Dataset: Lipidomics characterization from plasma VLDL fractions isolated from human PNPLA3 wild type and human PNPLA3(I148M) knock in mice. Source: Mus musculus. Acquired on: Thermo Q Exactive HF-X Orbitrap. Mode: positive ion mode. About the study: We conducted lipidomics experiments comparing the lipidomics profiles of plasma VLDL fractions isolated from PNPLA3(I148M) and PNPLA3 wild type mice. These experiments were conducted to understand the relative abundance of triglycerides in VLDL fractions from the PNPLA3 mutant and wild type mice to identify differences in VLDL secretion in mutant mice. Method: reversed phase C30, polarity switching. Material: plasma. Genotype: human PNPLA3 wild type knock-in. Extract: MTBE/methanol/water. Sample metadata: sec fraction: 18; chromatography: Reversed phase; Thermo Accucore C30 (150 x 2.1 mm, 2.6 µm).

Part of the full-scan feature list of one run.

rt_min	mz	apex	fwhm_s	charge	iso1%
0.92	353.9359	8.3e5	45	-	-
1.00	202.1801	5.9e5	4	-	-
1.01	217.1047	1.0e7	6	1	8
1.01	261.1307	2.7e6	5	1	12
1.01	239.1490	1.5e6	15	1	11
1.01	327.2503	9.9e5	14	1	15
1.01	300.2015	6.0e5	11	1	12
1.01	305.1569	5.9e5	6	1	12
1.03	256.1754	8.3e5	13	1	11
1.04	212.1492	6.6e5	14	1	7
1.09	215.1254	5.8e6	10	1	10
1.10	243.1202	6.0e5	9	1	13
1.12	239.1114	8.1e5	12	1	12
1.13	257.1357	4.9e6	9	1	11
1.13	229.1410	3.3e6	10	1	14
1.13	273.1670	2.1e6	10	1	14
1.15	233.0784	1.1e6	14	1	14
1.15	235.1539	8.5e5	10	-	-
1.15	315.1775	5.8e5	10	-	-
1.18	251.1854	8.9e5	12	1	17
1.19	299.1099	1.4e7	9	1	14
1.19	261.1096	5.7e6	13	1	13
1.19	277.1280	3.1e6	10	1	14
1.19	207.1591	2.7e6	10	1	13
1.19	294.1544	2.0e6	10	-	-
1.19	224.1855	1.6e6	11	1	12
1.19	252.1805	8.6e5	11	-	-
1.19	269.1357	6.7e5	9	-	-
1.19	264.1804	6.2e5	11	-	-
1.21	322.1858	1.4e6	9	1	14
1.21	250.1776	6.7e5	12	-	-
1.21	247.1539	6.3e5	11	1	13
1.21	239.1276	5.3e5	12	1	16
1.25	228.1958	1.3e6	14	1	14
1.27	207.1702	9.5e5	12	1	9
1.33	317.1358	1.0e6	12	1	17
1.33	393.2858	6.3e5	10	1	20
1.36	299.1827	8.3e5	10	1	14
1.37	249.2059	8.3e5	7	1	18
1.40	244.2059	6.1e6	5	1	18
1.42	337.1043	5.2e6	10	1	19
1.42	315.1218	7.7e5	11	1	19
1.43	332.1490	1.6e6	9	1	20
1.48	288.2895	6.4e5	13	1	18
1.51	272.2582	5.4e5	11	1	18
1.61	403.3894	1.0e6	9	1	25
1.63	306.2637	2.3e6	8	1	18
1.67	264.1745	7.8e5	7	1	25
1.73	429.4052	9.5e5	12	1	29
1.75	365.1359	6.0e6	11	1	23
1.78	343.1539	1.6e6	11	1	23
1.78	388.2117	8.9e5	11	1	24
1.79	360.1804	2.4e6	11	1	24
1.85	291.2316	7.4e5	11	1	20
1.88	267.1719	4.0e6	9	1	15
1.91	455.4207	7.0e5	12	1	29
1.95	399.2506	8.1e5	10	1	20
2.01	279.1590	3.6e6	9	1	17
2.01	301.1408	1.0e6	9	1	18
2.06	576.4110	6.1e5	11	1	33
2.06	620.4372	5.3e5	12	1	40
2.07	242.0348	7.5e5	4	-	-
2.09	532.3846	5.8e5	12	1	33
2.10	431.4208	1.2e7	9	1	27
2.19	701.6191	6.2e5	4	1	46
2.25	457.4364	9.9e6	13	1	29
2.33	355.9342	6.5e5	151	-	-
2.37	387.3944	9.0e5	10	1	29
2.54	353.9360	1.3e6	152	1	5
2.55	413.4101	8.2e5	30	1	29
2.76	330.3365	1.1e6	8	1	23
2.98	356.3522	9.9e5	7	1	21
3.06	459.4522	8.1e6	9	1	31
3.15	415.4258	5.8e5	11	1	28
3.16	496.3399	1.9e6	11	1	28
3.34	529.3997	2.8e7	10	1	30
3.34	464.3584	1.9e6	12	1	26
3.36	528.3936	1.8e6	10	-	-
3.43	632.4737	6.2e5	8	1	32
3.48	588.4474	1.0e6	9	1	32
3.49	487.3524	1.6e6	10	1	26
3.54	544.4211	1.7e6	8	1	33
3.54	415.4257	5.3e5	12	1	28
3.58	500.3947	2.2e6	9	1	30
3.58	684.4450	5.3e5	13	1	45
3.64	456.3683	2.4e6	8	1	29
3.66	654.3323	6.8e5	13	1	40
3.69	412.3420	1.3e6	9	1	29
3.84	636.4240	1.7e6	19	1	36
4.12	358.3678	8.7e5	8	1	23
4.23	312.3623	5.3e5	10	1	26
4.26	284.2947	1.5e6	179	-	-
4.85	354.3001	8.3e5	10	1	23
4.91	524.3713	1.5e6	11	1	31
5.42	382.4406	1.5e6	85	1	28
6.42	284.2947	1.8e6	12	1	20
6.63	584.4736	7.0e5	200	-	-
6.65	556.4422	6.3e5	292	1	32
6.82	391.2841	2.1e6	30	1	26
6.82	413.2661	1.4e6	119	1	30
6.84	628.4997	6.1e5	199	-	-
6.93	600.4685	6.0e5	272	-	-
6.94	393.2979	6.0e5	6	1	26
7.00	540.4473	8.1e5	200	-	-
7.00	496.4209	7.9e5	199	-	-
7.29	721.5856	6.7e5	45	-	-
7.30	701.6196	1.6e7	46	-	-
7.30	789.6834	1.1e6	88	-	-
7.30	699.6040	1.1e6	46	1	45
7.30	718.6466	8.0e5	46	1	51
7.33	746.6782	5.8e5	45	1	61
7.35	683.6573	7.0e5	44	1	18
7.36	681.6509	6.2e6	45	-	-
7.36	703.6306	5.2e6	101	1	38
7.36	724.6048	3.3e6	112	-	-
7.36	745.6572	7.1e5	46	-	-
7.36	790.6864	6.1e5	46	-	-
7.44	682.6543	2.9e6	45	-	-
7.54	436.3580	5.3e5	73	-	-
7.58	702.6230	8.2e6	57	-	-
7.58	723.6015	6.9e6	65	-	-
7.58	725.6082	9.6e5	46	-	-
7.86	338.3415	1.6e6	157	1	25
8.01	422.3416	6.6e5	68	-	-
9.66	466.5346	5.5e5	7	1	34
9.94	393.3388	1.2e6	56	-	-
10.24	679.5752	1.5e6	36	1	47
10.24	658.5966	1.2e6	35	1	47
10.28	657.5933	2.6e6	41	-	-
10.39	637.6246	6.5e5	38	-	-
10.47	801.5987	9.2e5	10	1	46
10.89	683.6091	6.2e5	44	-	-
10.95	801.5985	1.0e6	11	1	49
11.18	493.4730	6.0e5	276	1	37
11.24	756.5542	5.5e5	19	-	-
11.27	494.5660	2.4e6	8	1	38
11.34	806.5701	5.7e5	11	1	62
11.59	782.5697	6.8e5	12	1	58
12.01	703.6552	1.7e6	23	-	-
12.04	730.6810	6.6e5	20	1	67
12.14	688.6401	2.4e6	28	1	23
12.19	744.6717	6.7e5	31	-	-
12.20	775.6949	5.5e5	29	-	-
12.22	685.6247	2.7e7	27	1	49
12.22	806.5700	2.6e7	10	1	51
12.22	707.6065	1.6e7	30	1	51
12.22	702.6515	4.2e6	27	-	-
12.22	773.6883	3.6e6	29	-	-
12.22	703.5756	3.1e6	13	1	48
12.22	667.6136	1.7e6	29	1	52
12.23	665.6559	7.7e6	23	1	47
12.23	828.5519	1.2e6	6	1	38
12.24	376.3954	8.0e6	7	1	31
12.24	211.1167	1.1e6	11	-	-
12.26	267.1062	5.0e6	14	1	11
12.26	832.5856	3.0e6	10	1	52
12.27	239.1114	5.3e6	14	1	8
12.27	253.0906	5.2e6	13	1	10
12.27	760.6292	4.3e6	6	1	43
12.27	225.0958	2.9e6	11	1	7
12.27	209.1007	6.6e5	248	-	-
12.30	738.6475	8.8e7	9	1	46
12.30	737.6414	4.0e6	9	-	-
12.33	369.3514	2.9e6	6	1	33
12.35	742.5612	5.0e6	6	1	47
12.35	729.6620	2.6e6	16	1	45
12.35	774.6916	2.1e6	28	-	-
12.35	569.5411	1.2e6	6	-	-
12.35	789.6830	1.0e6	14	1	51
12.35	521.5045	7.8e5	156	1	40
12.36	759.5880	2.6e7	6	1	44
12.36	570.5475	1.9e7	6	1	40
12.36	723.6026	8.1e6	15	-	-
12.36	764.5438	2.1e6	7	1	50
12.36	758.5820	1.6e6	6	-	-
12.36	745.6564	1.2e6	8	1	54
12.36	830.6254	1.1e6	7	1	46
12.36	743.6775	7.7e5	18	-	-
12.36	745.6967	6.2e5	28	1	57
12.36	859.7618	5.8e5	27	1	65
12.38	725.6099	9.3e5	15	-	-
12.38	770.6899	6.3e5	28	-	-
12.42	610.1847	1.2e6	8	1	62
12.44	732.5527	5.3e5	17	1	54
12.50	764.5205	5.9e5	6	1	49
12.59	782.5702	2.3e7	11	1	49
12.59	804.5521	5.8e5	10	1	44
12.66	808.5856	3.2e6	12	1	50
12.67	215.1254	6.5e5	406	-	-
12.82	758.5700	4.6e7	11	1	49
12.82	780.5518	1.1e6	10	1	42
12.90	522.5975	7.3e6	7	1	37
12.91	784.5853	3.6e6	12	1	49
12.91	681.4842	3.2e6	20	-	-
12.91	723.5127	1.5e6	25	-	-
12.91	748.5233	6.6e5	32	1	46
12.91	801.4952	5.7e5	21	1	50
12.92	685.4359	2.7e6	22	-	-
12.95	680.4808	6.3e6	24	-	-
12.95	751.5182	3.6e6	28	1	51
12.95	724.5165	6.7e5	25	-	-
12.95	682.4870	6.7e5	24	1	22
12.97	663.4541	8.7e6	23	1	48
12.97	686.4394	1.4e6	22	-	-
12.97	726.4631	8.6e5	21	-	-
13.13	747.5233	9.1e5	28	-	-
13.14	707.4914	7.3e5	29	1	46
13.16	789.6831	1.5e6	11	1	57
13.16	753.5495	1.5e6	10	1	40
13.16	776.0977	8.3e5	7	-	-
13.17	745.6570	1.1e6	12	1	57
13.19	753.6139	3.0e8	10	1	45
13.19	752.6081	1.9e7	11	-	-
13.19	775.5952	1.2e7	8	1	46
13.19	773.6881	1.3e6	15	-	-
13.19	729.6603	7.3e5	15	1	60
13.19	751.5994	6.9e5	11	-	-
13.19	772.5850	6.2e5	6	2	64
13.20	764.6024	1.2e6	7	2	85
13.20	774.5901	6.9e5	8	-	-
13.25	679.5758	6.0e5	32	-	-
13.26	723.6017	8.4e6	19	1	49
13.26	784.5854	2.9e6	12	1	52
13.40	682.5410	5.4e5	6	1	42
13.49	711.5669	3.9e6	7	1	42
13.66	684.2037	6.1e6	7	1	65
13.78	736.6413	5.3e5	13	-	-
13.81	713.6560	1.4e6	15	1	53
13.81	665.5820	5.3e5	17	1	53
13.84	735.6379	9.5e5	15	-	-
13.97	834.6016	4.3e6	11	1	53
14.03	734.5701	1.3e6	12	1	48
14.12	760.5858	1.3e7	12	1	47
14.24	209.1007	6.4e5	73	-	-
14.25	634.5411	7.1e5	7	1	43
14.36	810.6014	1.3e7	11	1	54
14.47	1027.9133	8.2e5	9	1	84
14.49	983.8758	2.6e7	9	1	66
14.49	1005.8574	1.3e7	11	1	69
14.49	1000.9021	2.1e6	9	1	66
14.49	1071.9395	1.8e6	9	1	78
14.49	1042.9272	6.9e5	11	1	84
14.49	1021.8317	6.8e5	10	1	72
14.49	1003.8415	5.9e5	10	1	55
14.50	550.6288	7.3e6	8	1	47
14.53	963.9070	5.6e6	8	1	65
14.61	786.6014	1.4e7	12	1	50
15.00	758.2224	6.9e6	7	1	74
15.03	812.6169	1.2e6	12	1	53
15.42	227.0703	7.3e5	495	-	-
15.56	636.5566	1.0e6	7	1	45
15.79	663.5801	6.2e5	10	1	43
15.80	658.6250	5.6e5	10	-	-
15.85	788.6166	1.6e6	13	1	52
15.92	605.5840	1.5e6	7	1	40
15.92	610.5402	1.3e6	6	1	41
16.15	832.2413	5.9e6	6	1	77
16.15	225.1710	4.4e6	857	-	-
16.15	859.2520	5.3e5	6	1	78
16.17	565.5671	6.0e5	9	1	36
16.98	906.2600	4.4e6	5	1	89
16.98	813.6848	2.3e6	10	1	50
16.98	246.1013	6.2e5	462	-	-
17.08	691.6115	3.1e6	8	1	54
17.08	669.6295	1.7e6	8	1	50
17.08	649.6608	1.0e6	7	1	45
17.08	671.6419	8.8e5	8	1	47
17.08	757.6936	7.7e5	9	1	57
17.08	369.3514	6.5e5	11	-	-
17.10	686.6568	2.8e6	8	1	42
17.23	787.6684	9.5e5	11	1	49
17.26	209.1761	1.4e6	788	-	-
17.57	766.6563	5.4e5	11	-	-
17.61	980.2792	3.4e6	6	1	90
17.64	939.8495	8.6e5	6	1	62
17.64	961.8317	8.6e5	6	1	77
17.93	967.8810	3.3e6	6	1	69
17.93	989.8629	2.9e6	7	1	74
17.93	947.9123	8.9e5	7	1	80
18.12	1055.2987	2.9e6	6	1	92
18.12	1054.2980	2.7e6	6	-	-
18.46	989.8629	5.6e6	7	1	70
18.46	967.8810	5.4e6	7	1	76
18.46	984.9083	1.1e6	5	1	71
18.46	1055.9448	7.2e5	6	1	60
18.48	947.9123	1.3e6	7	1	69
18.57	1128.3171	2.3e6	6	1	101
18.85	215.1254	9.0e5	433	-	-
19.15	721.5856	9.3e5	137	-	-
19.36	966.7553	5.4e5	6	1	70
19.48	371.2768	8.1e5	308	-	-
19.49	679.5756	6.2e5	264	1	60
19.52	327.2504	2.3e6	446	-	-
19.52	355.2816	8.5e5	380	-	-
19.58	942.7553	1.6e6	6	1	64
19.59	992.7713	1.3e6	6	1	75
19.71	408.3085	1.1e6	299	-	-
19.80	968.7710	2.2e6	6	1	67
19.80	973.7266	5.6e5	5	1	70
19.87	873.6947	8.2e5	8	1	62
19.89	918.7554	5.0e6	8	1	58
19.89	868.7395	2.6e6	8	1	67
19.89	923.7107	1.3e6	7	1	65
19.90	892.7398	1.4e6	6	1	61
19.92	343.1726	1.7e6	359	-	-
19.93	942.7547	5.8e5	6	1	65
19.96	899.7105	1.4e6	7	1	67
19.97	894.7552	5.4e6	6	1	64
19.99	944.7711	1.2e7	6	1	68
19.99	1015.8091	1.0e6	6	1	82
20.00	949.7264	2.8e6	6	1	61
20.11	994.7856	1.1e6	6	1	70
20.12	868.7394	3.3e6	7	1	52
20.12	842.7237	8.9e5	6	1	59
20.12	873.6949	8.4e5	7	1	55
20.13	968.7708	3.1e6	5	1	66
20.13	918.7551	2.3e6	7	1	60
20.13	973.7263	5.6e5	6	1	61
20.18	818.7238	2.3e6	10	1	51
20.18	823.6792	6.1e5	8	1	56
20.21	906.7554	6.5e5	6	1	61
20.22	792.7083	9.9e5	7	1	51
20.22	250.1777	8.1e5	304	-	-
20.27	844.7396	5.7e6	18	1	64
20.27	849.6950	1.2e6	17	1	56
20.27	285.1307	7.0e5	305	-	-
20.28	870.7554	2.1e7	8	1	59
20.28	941.7923	1.9e6	8	1	65
20.29	875.7108	3.7e6	8	1	64
20.31	894.7554	1.1e7	11	1	66
20.31	899.7107	2.0e6	11	1	57
20.31	965.7925	9.6e5	11	1	85
20.32	944.7707	4.9e6	5	1	66
20.32	970.7858	2.5e6	8	1	71
20.32	949.7266	6.6e5	6	1	67
20.37	896.7706	3.2e7	11	1	61
20.37	901.7258	5.2e6	9	1	67
20.37	967.8078	2.9e6	10	1	61
20.40	882.7551	6.1e5	9	1	69
20.40	917.6997	5.5e5	9	1	59
20.43	868.7397	1.2e6	6	1	59
20.47	946.7866	4.0e7	6	1	70
20.47	951.7421	3.8e6	5	1	60
20.47	1017.8242	2.6e6	6	1	77
20.48	870.7553	2.9e7	6	1	63
20.48	875.7109	3.0e6	9	1	68
20.48	941.7919	2.1e6	8	1	70
20.48	832.7391	1.2e6	6	1	51
20.48	908.7711	9.2e5	7	-	-
20.48	963.8139	6.7e5	6	1	62
20.50	920.7711	8.1e7	5	1	65
20.50	925.7261	7.1e6	6	1	64
20.50	991.8082	6.1e6	5	1	66
20.50	968.9162	8.6e5	6	1	65
20.50	230.1874	7.2e5	6	-	-
20.50	987.8118	5.7e5	5	1	93
20.50	230.1947	5.4e5	6	-	-
20.51	973.8025	1.3e6	10	1	66
20.51	941.7035	8.3e5	7	1	84
20.53	972.8017	9.8e5	11	-	-
20.56	884.7709	1.9e6	8	1	69
20.57	858.7555	2.8e6	7	1	60
20.57	863.7104	5.5e5	5	1	68
20.60	844.7394	1.5e6	6	1	60
20.65	927.7419	3.6e6	7	1	67
20.66	922.7867	3.0e7	9	1	67
20.68	896.7711	5.2e7	6	1	63
20.68	901.7261	5.4e6	5	1	73
20.68	967.8085	4.0e6	6	1	69
20.68	993.8246	2.2e6	9	1	66
20.68	908.7712	1.3e6	6	1	72
20.68	917.7010	5.8e5	5	1	68
20.69	794.7232	1.6e6	5	1	43
20.69	454.3740	1.1e6	447	-	-
20.71	882.7552	7.3e5	5	1	70
20.75	851.7103	7.0e6	6	1	55
20.75	917.7918	5.4e6	6	1	66
20.75	889.7985	6.0e5	4	-	-
20.76	846.7554	6.5e7	7	1	60
20.76	825.6942	8.2e5	11	1	55
20.76	867.6845	7.9e5	4	1	47
20.76	211.6839	6.1e5	9	-	-
20.76	891.7766	6.0e5	5	1	70
20.78	820.7395	7.5e6	12	1	58
20.78	913.7982	6.0e5	14	1	66
20.78	747.5234	5.7e5	62	-	-
20.79	870.7546	1.1e6	7	-	-
20.79	935.7900	6.8e5	12	-	-
20.81	898.7866	1.5e8	6	1	62
20.81	969.8237	1.1e7	6	1	75
20.81	903.7416	8.3e6	7	1	64
20.81	224.6983	1.3e6	5	-	-
20.81	224.6912	1.2e6	7	-	-
20.81	965.8292	1.1e6	5	1	90
20.81	919.7162	9.4e5	5	1	71
20.81	224.9489	7.7e5	6	-	-
20.81	293.2333	7.4e5	317	-	-
20.81	790.6866	7.4e5	296	-	-
20.81	601.5193	6.1e5	6	-	-
20.81	953.8211	6.0e5	6	-	-
